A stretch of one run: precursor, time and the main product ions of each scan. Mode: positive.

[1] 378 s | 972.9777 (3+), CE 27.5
strong (>30%): 309.2795
medium (5-30%): 310.2826
weak (<5%): 1824.9762

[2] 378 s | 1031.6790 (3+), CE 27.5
strong (>30%): 309.2794
medium (5-30%): 310.2837 1457.3562 1687.4318 1754.6481 2007.9513 2783.7737
weak (<5%): 225.1126 307.7128 609.3677

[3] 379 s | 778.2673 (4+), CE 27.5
strong (>30%): 309.2794
medium (5-30%): 310.2820 367.5784 624.8048 982.7727

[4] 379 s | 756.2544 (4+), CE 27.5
strong (>30%): 309.2795
medium (5-30%): 219.1301 283.1753 285.9776 310.2829 982.8849 2964.9136

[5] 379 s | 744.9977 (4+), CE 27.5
strong (>30%): 309.2784
medium (5-30%): 249.5194 300.6281 301.8225 310.2802 368.6727 1824.2872

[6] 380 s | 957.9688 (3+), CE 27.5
strong (>30%): 309.2795
medium (5-30%): 310.2822
weak (<5%): 1895.4512 1912.2339

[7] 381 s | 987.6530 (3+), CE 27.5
strong (>30%): 309.2796
medium (5-30%): 310.2827
weak (<5%): 311.2895 327.2034 1922.5491

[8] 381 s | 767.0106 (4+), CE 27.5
strong (>30%): 309.2789
medium (5-30%): 240.9555 258.2115 306.1075 2097.7629

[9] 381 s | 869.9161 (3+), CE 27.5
strong (>30%): 309.2803
medium (5-30%): 236.1646 236.4580 249.2827 264.2804 310.2827 529.9348 686.3064 864.1172 1189.3322 1981.3654

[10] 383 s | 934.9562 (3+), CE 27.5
strong (>30%): 283.2639 309.2805 1803.7739
medium (5-30%): 310.2843 1012.4418 1267.7993 1289.3940 1458.8263

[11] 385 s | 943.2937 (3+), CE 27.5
strong (>30%): 309.2795
medium (5-30%): 310.2831 327.2026
weak (<5%): 1535.8953 1736.4696

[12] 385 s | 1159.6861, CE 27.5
strong (>30%): 91.9506 1159.7032
medium (5-30%): 187.0526 451.9649 862.7739 934.0238 938.2473

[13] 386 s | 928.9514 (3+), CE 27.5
strong (>30%): 309.2797
medium (5-30%): 310.2827
weak (<5%): 283.1744 338.2812 339.2895

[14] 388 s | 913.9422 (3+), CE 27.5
strong (>30%): 309.2795
medium (5-30%): 310.2837
weak (<5%): 283.1771 357.0020 569.5634 840.3860 934.1442 1758.8998

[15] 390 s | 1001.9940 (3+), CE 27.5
strong (>30%): 309.2801
medium (5-30%): 310.2837 327.2035 367.2805 371.2317 391.0533 421.2726 491.5939 1304.9421 1694.9491
weak (<5%): 243.1280 286.4684 378.8501

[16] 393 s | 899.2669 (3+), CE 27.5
strong (>30%): 309.2795
medium (5-30%): 309.3145 310.2829
weak (<5%): 534.7925 1665.3247

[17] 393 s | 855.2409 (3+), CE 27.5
strong (>30%): 309.2796
medium (5-30%): 177.1127 184.0739 216.7902 265.4964 283.2626 310.2819 311.2975 327.2015 607.1837 711.6519 736.9783

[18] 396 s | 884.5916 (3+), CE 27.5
strong (>30%): 309.2795
medium (5-30%): 310.2836 453.8728 492.1365 2136.1833
weak (<5%): 199.7653

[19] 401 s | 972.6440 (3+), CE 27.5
strong (>30%): 309.2802
medium (5-30%): 205.9499 259.5154 284.7958 310.2830 354.4409 402.3793 605.6329 1233.0889 1845.6044

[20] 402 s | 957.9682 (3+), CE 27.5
strong (>30%): 309.2795
medium (5-30%): 267.6659 310.2841 327.2041 332.0793 414.8752 581.1094 723.5184 976.3456 1911.5568 2485.6226

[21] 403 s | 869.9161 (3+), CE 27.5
strong (>30%): 309.2796
medium (5-30%): 184.0727 246.8410 278.0806 281.1714 310.2830 342.5078 398.2169 440.5645 1040.6237
weak (<5%): 245.7269

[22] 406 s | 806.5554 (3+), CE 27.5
strong (>30%): 184.0739 309.2791
medium (5-30%): 185.0766
weak (<5%): 222.0886 310.2836 732.5541 1347.7617

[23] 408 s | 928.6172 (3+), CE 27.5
strong (>30%): 309.2798
medium (5-30%): 201.1129 223.5162 310.2831 358.4092 452.5942 669.3666 671.2103 705.8118 794.3231 1636.6119 1818.6011
weak (<5%): 196.7863

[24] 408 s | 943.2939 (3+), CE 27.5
strong (>30%): 309.2796
medium (5-30%): 239.7655 270.8091 310.2852 345.5912 480.4988 514.9030 700.6186 854.3760 2052.8965

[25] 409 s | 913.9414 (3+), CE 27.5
strong (>30%): 309.2793
medium (5-30%): 310.2840 381.0601 463.2548 1424.7540 1695.9421
weak (<5%): 192.0565 199.5737 247.0064 343.2550

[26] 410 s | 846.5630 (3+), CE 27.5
strong (>30%): 663.4983 787.4898
medium (5-30%): 184.0734 203.1833 315.9323 405.2822 846.5689 2110.6741

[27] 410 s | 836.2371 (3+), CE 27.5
strong (>30%): 309.2804 310.2826
medium (5-30%): 173.1986 184.0736 196.8536 230.5531 652.3732 680.0595 950.4607 1047.5392 1096.5627 1603.1996 1618.3430

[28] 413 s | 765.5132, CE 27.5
strong (>30%): 514.4614 638.4553
medium (5-30%): 86.0967 91.9502 146.9824 184.0743 697.5241
weak (<5%): 91.9554 208.7886 251.2713 260.1408 582.4818

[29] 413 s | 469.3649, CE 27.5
strong (>30%): 469.3707
medium (5-30%): 91.9491 126.0607 135.8647 164.1754 329.1740

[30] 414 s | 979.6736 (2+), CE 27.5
strong (>30%): 309.2795
medium (5-30%): 134.6820 149.1320 155.4138 163.0412 163.5293 171.0628 172.0277 179.0532 186.7226 189.2121 271.2960 307.2640 328.7577 359.0641 491.5663 553.5370 1890.2323

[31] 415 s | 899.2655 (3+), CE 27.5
strong (>30%): 309.2794
medium (5-30%): 210.7184 223.8771 224.2908 243.1212 506.7003 513.8253 1855.3961 1862.5593 1947.5546 2020.2085

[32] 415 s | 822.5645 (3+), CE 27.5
strong (>30%): 184.0739
medium (5-30%): 309.2799 639.4980 763.4918 822.5726 1596.4722 1767.2234
weak (<5%): 310.2861 380.4622 395.2689 493.8588 520.3265 549.8968 564.5075 626.4579 890.8756 967.5583

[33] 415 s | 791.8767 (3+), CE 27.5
strong (>30%): 309.2793
medium (5-30%): 177.1118 184.0735 310.2839 733.4230
weak (<5%): 204.7078 225.9263 263.2639 499.6388 1047.2717 1187.0886 2119.2754

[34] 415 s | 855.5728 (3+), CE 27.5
strong (>30%): 184.0744 309.2789
medium (5-30%): 207.9983 310.2824 372.4934 1756.6802

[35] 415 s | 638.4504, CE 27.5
strong (>30%): 91.9503 146.9826 514.4633 552.7177 638.4558
medium (5-30%): 82.0740 319.0283 361.7663 578.9353

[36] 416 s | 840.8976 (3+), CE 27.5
strong (>30%): 184.0738 309.2804
medium (5-30%): 189.6636 216.4026 240.9007 310.2838 638.4483 657.5671 781.5704 1224.0812 2301.2009

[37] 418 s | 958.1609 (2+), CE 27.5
strong (>30%): 133.0860 307.2653 309.2782
medium (5-30%): 145.5686 148.7233 165.3581 212.0812 310.2836 618.3066 791.3776 1814.7300

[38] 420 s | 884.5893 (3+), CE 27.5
strong (>30%): 309.2793
medium (5-30%): 188.4780 240.9597 251.1078 310.2824 325.2067 420.2203 490.9279 550.2148 643.4769 650.4453 767.4608 955.8350 1603.9436 1657.8221 1894.4452

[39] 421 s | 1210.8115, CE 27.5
strong (>30%): 259.1700
medium (5-30%): 203.1078
weak (<5%): 91.9540 259.1979

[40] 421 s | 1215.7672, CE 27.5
strong (>30%): 1215.7723
medium (5-30%): 91.9497
weak (<5%): 128.9679 135.0859 191.8125 331.8795 447.1788 475.9587 511.4551 521.5045 937.5723

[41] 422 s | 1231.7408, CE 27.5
strong (>30%): 1231.7487
medium (5-30%): 91.9485 91.9544 127.9046 148.8604 167.0801 268.1340 269.1261 402.2997 436.8166 451.2170 534.0982 589.3936 619.8215 627.7446

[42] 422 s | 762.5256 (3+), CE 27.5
strong (>30%): 309.2797
medium (5-30%): 177.1113 184.0735 310.2830 481.2361 2049.4973
weak (<5%): 181.5757 234.7514 317.8099 332.3507 721.1438 2166.5710

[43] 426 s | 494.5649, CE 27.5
strong (>30%): 494.5677
medium (5-30%): 54.9517
weak (<5%): 91.9531 270.3163 482.7471

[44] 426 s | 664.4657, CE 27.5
strong (>30%): 146.9821 540.4779
medium (5-30%): 56.9198 88.0681 91.9160 91.9537 97.1187 120.1267 120.1387 126.9710 130.0695 130.9740 164.0112 351.3776 664.4612

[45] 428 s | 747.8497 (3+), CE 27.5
strong (>30%): 309.2799
medium (5-30%): 177.1125 184.0738
weak (<5%): 257.5394 310.2844 395.2795 688.4607 822.5059

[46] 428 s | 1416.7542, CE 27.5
strong (>30%): 1087.6840
medium (5-30%): 121.0580 352.0631 491.2977 540.4758 1179.9404 1194.6844 1366.0522 1416.7330

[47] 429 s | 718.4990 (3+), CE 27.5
strong (>30%): 309.2790
medium (5-30%): 149.2590 177.5421 184.0737 234.5838 265.7545 281.6788 311.5720 897.3760 1360.8757 1943.0159 2083.0657

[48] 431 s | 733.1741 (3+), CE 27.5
strong (>30%): 309.2798
medium (5-30%): 184.0735 310.2835 1305.7639 1533.2382
weak (<5%): 155.2169 174.1075 177.1122 193.5590 267.0737 290.8982 314.0773 629.7688 826.6777

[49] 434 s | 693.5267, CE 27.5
strong (>30%): 693.5295
medium (5-30%): 77.0583 91.9503 409.2562
weak (<5%): 77.9789 132.8517 239.9107 347.2614 422.3526 496.2425

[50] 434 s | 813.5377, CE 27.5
strong (>30%): 91.9504 184.0748
medium (5-30%): 66.8897 66.9289 91.9556 391.0126 412.7872

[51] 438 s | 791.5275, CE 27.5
strong (>30%): 540.4769 664.4684
medium (5-30%): 86.0968 91.9516 146.9821 184.0737 383.7221 723.5427
weak (<5%): 60.0525 126.0771 174.0123 608.4724

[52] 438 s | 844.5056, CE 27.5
strong (>30%): 86.0967 91.9527 146.9822 594.4601
medium (5-30%): 66.0504 85.8894 94.9708 107.9450 169.1894 184.0742 198.2048 223.0469 593.4492 686.4409 713.0919 718.4498 777.5206

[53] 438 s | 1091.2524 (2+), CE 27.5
strong (>30%): 309.2796
medium (5-30%): 160.1596 199.9022 310.2839 359.1125 623.0059 664.4704 1087.4152

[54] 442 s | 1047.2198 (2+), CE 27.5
strong (>30%): 309.2791
medium (5-30%): 274.4128 283.8691 299.4063 309.3091 310.2838 517.9724 521.0529 563.6633 1295.1815 1334.4065 1504.5833 1651.6339
weak (<5%): 162.6819

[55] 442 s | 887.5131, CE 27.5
strong (>30%): 91.9488 146.9824 619.4758 743.4548
medium (5-30%): 86.0624 86.0965 91.9551 174.0291 476.2216 576.1345 802.5357 836.6222

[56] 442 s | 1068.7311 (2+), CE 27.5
strong (>30%): 309.2795
medium (5-30%): 184.0746 209.7133 426.1859 488.0644 600.3909 1393.0212 1955.8440

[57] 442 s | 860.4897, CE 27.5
strong (>30%): 146.9824 619.4705
medium (5-30%): 86.0966 91.9480 91.9532 218.1367 273.0976 360.2357 525.2764 547.0224 743.4608

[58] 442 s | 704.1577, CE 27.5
strong (>30%): 184.0740
medium (5-30%): 185.0775 186.0782 309.2788
weak (<5%): 86.0966 89.0600 133.0865

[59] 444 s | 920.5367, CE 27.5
strong (>30%): 146.9823 669.4877
medium (5-30%): 86.0967 647.5045 793.4803 852.5568
weak (<5%): 91.9495 489.2391

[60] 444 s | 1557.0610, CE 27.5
strong (>30%): 146.9819 184.0738 425.8010 440.7741 593.4583 618.0546 619.4727 620.4766 670.4915 714.2538 770.6173 874.8738
medium (5-30%): 120.2152 146.0347 149.4723 156.5487

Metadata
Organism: Mus musculus
Instrument: Thermo Q Exactive Orbitrap
Material: blood plasma
Medium: high-fat diet
Treatment: dimethyl fumarate
Run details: sample source: Plasma; chromatography: Reversed phase; Thermo Acclaim C30 (150 x 2.1mm,3um); diet: HFD
Study: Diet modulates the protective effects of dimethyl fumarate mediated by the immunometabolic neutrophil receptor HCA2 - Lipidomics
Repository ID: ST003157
